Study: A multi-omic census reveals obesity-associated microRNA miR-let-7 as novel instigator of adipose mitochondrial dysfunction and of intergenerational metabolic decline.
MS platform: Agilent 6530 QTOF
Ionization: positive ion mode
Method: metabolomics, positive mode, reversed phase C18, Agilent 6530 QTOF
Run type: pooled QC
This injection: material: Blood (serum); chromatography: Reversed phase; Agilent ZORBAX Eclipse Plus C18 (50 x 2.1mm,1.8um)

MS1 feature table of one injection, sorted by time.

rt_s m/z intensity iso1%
105 82.0239 4.4e2 -
107 420.3177 3.9e2 -
107 258.1142 3.3e2 -
108 129.0641 1.6e3 -
108 224.1257 1.3e3 -
111 133.0063 1.2e3 -
111 217.0019 7.1e2 -
111 65.0207 6.1e2 -
111 115.0709 5.5e2 -
111 961.9643 2.9e2 -
113 221.0234 1.3e3 -
115 156.0676 1.1e3 -
115 44.0500 5.6e2 -
118 151.0372 9.2e2 -
118 140.9612 8.1e2 -
118 254.0091 5.3e2 -
118 117.0556 1.6e3 -
118 387.0341 6.0e2 -
118 314.1314 1.3e3 -
118 99.0424 1.3e3 -
118 143.1321 6.5e2 -
118 126.9874 3.9e2 -
118 420.3110 3.6e2 -
120 277.1465 1.5e3 -
120 174.1213 1.1e3 -
120 135.0025 9.4e2 -
120 130.5260 8.8e2 -
120 284.1190 7.0e2 -
120 60.0511 4.5e2 -
120 162.1104 1.5e3 -
120 195.9951 8.8e2 -
120 183.9843 8.7e2 -
120 128.0688 8.6e2 -
120 230.1548 8.0e2 -
120 163.0014 4.9e2 -
120 149.9498 3.5e2 -
121 164.0929 6.6e2 -
121 185.0405 1.3e3 -
121 241.0266 1.3e3 -
121 296.1602 9.8e2 -
121 130.9654 9.4e2 -
121 130.0810 8.4e2 -
121 253.1414 8.1e2 -
121 188.0492 7.6e2 -
121 150.0544 6.3e2 -
121 64.0819 5.1e2 -
121 171.0605 4.4e2 -
121 160.9659 4.1e2 -
121 189.0097 1.3e3 -
121 217.1033 8.2e2 -
121 163.0606 7.4e2 -
121 262.0105 6.6e2 -
124 245.0022 7.2e2 -
124 173.9590 7.0e2 -
124 108.9628 6.8e2 -
124 236.9387 6.0e2 -
124 185.9799 4.5e2 -
124 227.1202 4.5e2 -
125 174.9551 1.3e3 -
125 173.0758 9.0e2 -
125 420.3198 3.9e2 -
127 142.9601 1.5e3 -
127 162.1135 1.4e3 -
127 101.0776 1.1e3 -
127 197.9991 8.1e2 -
127 135.0009 8.0e2 -
127 265.0214 7.4e2 -
127 143.9563 6.9e2 -
127 88.5111 6.5e2 -
127 82.0241 5.7e2 -
127 137.9643 4.8e2 -
127 122.1759 4.4e2 -
130 156.0500 1.5e3 -
130 326.0862 1.3e3 -
130 142.0562 8.4e2 -
130 925.0134 4.1e2 -
131 216.0455 1.9e3 -
131 419.3147 1.2e3 -
131 151.0370 1.2e3 -
131 123.0550 1.0e3 -
131 266.0274 6.8e2 -
131 109.9444 6.1e2 -
131 198.0983 5.7e2 -
132 240.1216 1.6e3 -
132 199.9966 9.2e2 -
132 60.0494 7.0e2 -
132 280.9938 6.5e2 -
132 100.9331 4.7e2 -
132 144.9863 4.3e2 -
132 89.0083 4.2e2 -
132 223.9892 1.7e3 -
132 184.9839 1.5e3 -
132 85.0281 1.4e3 -
132 159.0615 1.4e3 -
132 90.9755 5.4e2 -
132 247.9413 4.2e2 -
132 170.9598 4.1e2 -
133 84.9602 1.6e3 -
133 151.0352 1.3e3 -
133 186.0762 1.1e3 -
133 104.0688 4.8e2 -
134 130.5231 8.7e2 -
134 257.9679 6.5e2 -
134 148.0928 3.9e2 -
134 129.0573 8.5e2 -
134 60.0461 7.9e2 -
134 160.9617 4.8e2 -
134 132.0025 7.1e2 -
134 234.9492 7.0e2 -
134 295.1613 5.9e2 -
135 146.0768 1.4e3 -
135 157.0841 1.3e3 -
135 230.1581 8.8e2 -
135 90.9786 5.6e2 -
136 91.5052 8.4e2 -
136 386.1301 7.2e2 -
136 215.1398 6.8e2 -
136 141.0740 4.5e2 -
137 222.0956 1.1e3 -
137 181.9875 9.8e2 -
137 194.1194 8.8e2 -
137 235.0884 7.0e2 -
137 172.0958 6.0e2 -
137 185.9843 5.0e2 -
137 279.0023 4.8e2 -
137 486.0596 4.7e2 -
138 138.9646 7.5e2 -
138 80.9469 6.6e2 -
138 392.1462 5.1e2 -
138 441.2984 8.2e2 -
138 132.0002 5.6e2 -
138 161.0493 3.7e2 -
138 178.1219 1.6e3 -
138 68.9939 1.1e3 -
138 137.0506 9.1e2 -
138 88.0751 4.6e2 -
138 118.1743 4.4e2 -
138 83.0603 2.6e2 -
139 124.0862 1.5e3 -
139 90.0082 1.1e3 -
139 123.0564 1.0e3 -
139 147.1105 9.8e2 -
139 139.9685 8.7e2 -
139 197.9986 7.2e2 -
139 144.9827 4.4e2 -
139 224.9992 1.6e3 -
139 144.0359 1.3e3 -
139 244.9993 8.8e2 -
139 104.1080 8.4e2 -
139 225.0506 7.1e2 -
139 221.0223 6.1e2 -
139 339.1521 5.7e2 -
139 210.9945 4.7e2 -
139 137.9654 4.3e2 -
139 430.9163 3.5e2 -
139 262.0122 9.3e2 -
139 176.0938 6.8e2 -
139 316.1158 5.9e2 -
139 88.5097 4.9e2 -
139 293.1340 3.9e2 -
140 144.0624 1.3e3 -
140 243.0163 9.8e2 -
140 280.9930 6.6e2 -
140 198.0880 6.4e2 -
140 245.0040 5.8e2 -
140 141.0701 5.4e2 -
140 175.0167 1.5e3 -
140 266.0254 9.9e2 -
140 140.9638 9.5e2 -
140 262.1661 8.2e2 -
140 133.9275 6.5e2 -
140 217.0005 4.9e2 -
140 612.1239 4.6e2 -
140 695.1363 4.5e2 -
140 279.0094 3.9e2 -
140 156.0535 1.1e3 -
140 183.9881 1.1e3 -
140 419.3194 1.0e3 -
140 185.0334 8.1e2 -
140 219.9770 4.6e2 -
141 262.1623 1.2e3 -
141 129.0108 7.7e2 -
141 234.0549 5.7e2 -
141 186.9697 8.7e2 -
141 182.0812 8.4e2 -
141 264.0758 4.0e2 -
141 349.1092 1.2e3 -
141 139.0492 5.8e2 -
141 163.0601 5.8e2 -
141 923.3819 4.7e2 -
141 136.9324 3.3e2 -
142 60.0473 8.5e2 -
142 133.9253 8.2e2 -
142 132.0008 7.3e2 -
142 90.9025 5.0e2 -
142 391.2838 4.7e2 -
142 215.0154 4.6e2 -
142 173.0766 8.0e2 -
142 202.0255 6.5e2 -
142 120.0626 4.5e2 -
